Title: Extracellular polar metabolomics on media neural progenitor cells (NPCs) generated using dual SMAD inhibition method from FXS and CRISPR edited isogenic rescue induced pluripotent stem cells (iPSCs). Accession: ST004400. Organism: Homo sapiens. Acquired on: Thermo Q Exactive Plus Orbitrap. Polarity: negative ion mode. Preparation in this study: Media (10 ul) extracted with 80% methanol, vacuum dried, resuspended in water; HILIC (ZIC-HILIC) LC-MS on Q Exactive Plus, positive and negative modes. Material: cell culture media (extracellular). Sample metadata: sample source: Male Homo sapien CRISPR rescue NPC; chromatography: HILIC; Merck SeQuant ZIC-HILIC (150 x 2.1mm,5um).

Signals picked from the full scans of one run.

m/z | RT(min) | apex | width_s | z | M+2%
187.081 | 2.25 | 1.0e5 | 6 | - | -
154.061 | 2.25 | 1.0e5 | 7 | - | -
189.041 | 2.25 | 1.0e5 | 9 | - | -
144.019 | 2.25 | 1.0e5 | 6 | - | -
149.071 | 2.25 | 9.7e4 | 33 | - | -
108.032 | 2.25 | 9.5e4 | 25 | - | -
175.025 | 2.25 | 9.4e4 | 9 | - | -
149.082 | 2.25 | 9.2e4 | 10 | - | -
187.006 | 2.25 | 8.9e4 | 9 | - | -
219.088 | 2.25 | 8.4e4 | 6 | - | -
168.041 | 2.25 | 7.9e4 | 7 | - | -
153.066 | 2.25 | 7.8e4 | 13 | - | -
240.100 | 2.25 | 7.6e4 | 4 | - | -
227.068 | 2.25 | 7.6e4 | 7 | - | -
226.084 | 2.25 | 7.4e4 | 6 | - | -
73.016 | 2.25 | 7.2e4 | 6 | - | -
231.100 | 2.25 | 6.9e4 | 13 | - | -
195.067 | 2.25 | 6.4e4 | 6 | - | -
215.057 | 2.25 | 6.3e4 | 12 | - | -
107.060 | 2.25 | 6.1e4 | 12 | - | -
112.003 | 2.25 | 6.0e4 | 6 | - | -
252.091 | 2.25 | 6.0e4 | 10 | - | -
181.071 | 2.25 | 6.0e4 | 19 | - | -
268.096 | 2.25 | 5.9e4 | 4 | - | -
107.037 | 2.27 | 1.4e5 | 6 | - | -
242.176 | 2.28 | 1.8e5 | 7 | 1 | -
129.091 | 2.30 | 4.3e5 | 13 | - | -
203.001 | 2.30 | 2.9e5 | 7 | - | -
229.941 | 2.30 | 2.0e5 | 7 | - | -
221.104 | 2.30 | 1.7e5 | 9 | - | -
229.108 | 2.30 | 6.4e4 | 9 | - | -
194.905 | 2.32 | 5.4e5 | 13 | - | -
399.109 | 2.32 | 1.3e5 | 6 | 1 | -
110.974 | 2.32 | 1.3e5 | 17 | - | -
196.028 | 2.32 | 1.1e5 | 6 | - | -
117.927 | 2.32 | 9.3e4 | 7 | - | -
136.990 | 2.32 | 7.7e4 | 7 | - | -
310.902 | 2.32 | 6.8e4 | 9 | - | -
243.045 | 2.32 | 6.3e4 | 7 | 1 | -
164.071 | 2.32 | 6.2e4 | 9 | - | -
